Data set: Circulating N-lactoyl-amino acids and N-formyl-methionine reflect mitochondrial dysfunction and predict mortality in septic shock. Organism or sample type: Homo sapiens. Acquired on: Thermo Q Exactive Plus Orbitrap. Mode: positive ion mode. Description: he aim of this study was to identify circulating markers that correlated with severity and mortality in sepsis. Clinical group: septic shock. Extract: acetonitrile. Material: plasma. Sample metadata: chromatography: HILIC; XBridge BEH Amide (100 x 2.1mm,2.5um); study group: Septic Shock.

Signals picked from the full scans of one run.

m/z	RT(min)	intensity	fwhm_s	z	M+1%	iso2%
193.151	5.75	4.8e6	6	-	-	-
78.956	5.75	3.9e6	3	-	-	-
184.094	5.75	3.4e6	6	-	-	-
390.936	5.75	3.0e6	6	-	-	-
382.949	5.75	2.7e6	3	-	-	-
144.048	5.75	2.0e6	6	-	-	-
164.029	5.75	1.9e6	5	-	-	-
151.048	5.75	1.8e6	5	-	-	-
175.140	5.75	1.7e6	5	-	-	-
266.923	5.75	1.7e6	3	-	-	-
146.925	5.75	1.6e6	3	-	-	-
464.952	5.75	1.5e6	3	-	-	-
135.977	5.75	1.3e6	3	-	-	-
284.972	5.77	4.4e7	7	1	7	6
366.975	5.77	1.2e7	7	1	8	-
122.010	5.77	7.7e6	5	-	-	-
448.978	5.77	6.7e6	8	-	-	-
284.009	5.77	3.8e6	5	1	7	-
286.016	5.77	3.5e6	7	-	-	-
530.981	5.79	3.8e6	7	1	12	9
612.984	5.79	1.8e6	8	1	14	10
122.010	5.81	3.7e6	6	-	-	-
731.995	5.81	1.5e6	14	2	46	-
104.992	5.83	3.3e8	23	1	0	-
186.995	5.83	2.1e8	31	1	4	-
351.001	5.83	1.0e8	30	1	9	2
433.004	5.83	8.6e7	17	1	11	2
515.007	5.83	5.3e7	16	1	13	3
597.010	5.83	2.8e7	15	1	16	4
679.013	5.83	1.7e7	13	1	17	6
146.019	5.83	1.2e7	31	-	-	-
761.016	5.83	9.3e6	14	1	23	5
843.019	5.83	6.3e6	11	1	22	5
948.983	5.83	2.4e6	14	1	27	-
690.993	5.83	2.2e6	11	1	17	-
703.977	5.83	1.7e6	16	1	26	-
772.996	5.83	1.5e6	8	1	18	-
274.975	5.83	1.5e6	7	-	-	-
252.993	5.83	1.2e6	6	-	-	-
813.998	5.83	1.1e6	9	-	-	-
268.998	5.85	4.1e8	31	1	6	1
105.996	5.85	7.4e6	24	-	-	-
784.977	5.85	6.7e6	15	1	22	5
526.988	5.85	5.3e6	13	1	10	-
567.989	5.85	5.2e6	14	1	14	-
866.980	5.85	4.2e6	15	1	23	5
144.985	5.85	3.6e6	8	-	-	-
254.982	5.85	3.2e6	31	1	10	-
925.022	5.85	3.1e6	11	1	23	-
608.990	5.85	3.1e6	11	2	38	-
649.992	5.85	2.9e6	13	2	46	-
743.975	5.85	2.2e6	8	-	-	-
621.974	5.85	2.1e6	30	1	24	-
457.969	5.85	1.9e6	30	-	-	-
568.491	5.85	1.6e6	14	2	45	-
527.489	5.85	1.2e6	10	2	45	-
104.989	5.87	2.7e6	10	-	-	-
229.154	5.87	2.0e6	6	-	-	-
187.004	5.87	1.2e6	30	-	-	-
188.999	5.88	1.8e6	31	-	-	-
191.040	5.90	2.6e7	7	1	5	-
169.058	5.90	1.4e7	7	1	5	-
147.076	5.90	9.9e6	7	1	4	-
355.046	5.90	7.4e6	7	1	11	-
273.043	5.90	6.3e6	7	1	8	-
437.049	5.90	4.2e6	7	1	13	-
519.052	5.90	3.8e6	7	1	12	-
601.055	5.90	3.5e6	7	1	16	-
295.025	5.90	2.2e6	6	-	-	-
151.048	5.90	1.9e6	6	-	-	-
84.044	5.90	1.6e6	6	-	-	-
186.987	5.90	1.5e6	32	-	-	-
379.007	5.90	1.4e6	6	-	-	-
683.058	5.90	1.4e6	7	1	24	-
152.032	5.90	1.4e6	6	-	-	-
213.022	5.90	1.3e6	6	-	-	-
461.010	5.92	1.2e6	6	-	-	-
130.050	5.94	6.5e6	8	-	-	-
178.058	5.94	2.6e6	9	-	-	-
200.040	5.94	2.6e6	10	-	-	-
156.077	5.94	2.5e6	9	-	-	-
153.024	5.98	5.0e6	7	-	-	-
150.014	5.98	3.0e6	7	-	-	-
317.030	5.98	1.7e6	7	-	-	-
314.020	5.98	1.1e6	7	-	-	-
104.107	6.00	7.0e6	5	1	6	-
177.024	6.00	4.6e6	7	-	-	-
362.095	6.00	1.5e6	6	-	-	-
133.061	6.00	1.5e6	7	-	-	-
155.043	6.00	1.5e6	7	-	-	-
296.066	6.00	1.2e6	6	-	-	-
341.031	6.00	1.2e6	7	-	-	-
259.027	6.00	1.2e6	7	-	-	-
280.092	6.02	3.2e6	6	1	7	-
146.117	6.02	2.8e6	7	-	-	-
261.046	6.04	1.7e6	6	-	-	-
217.082	6.04	1.4e6	6	-	-	-
239.064	6.04	1.3e6	6	-	-	-
316.921	6.10	3.5e6	23	1	5	-
198.085	6.10	1.4e6	6	-	-	-
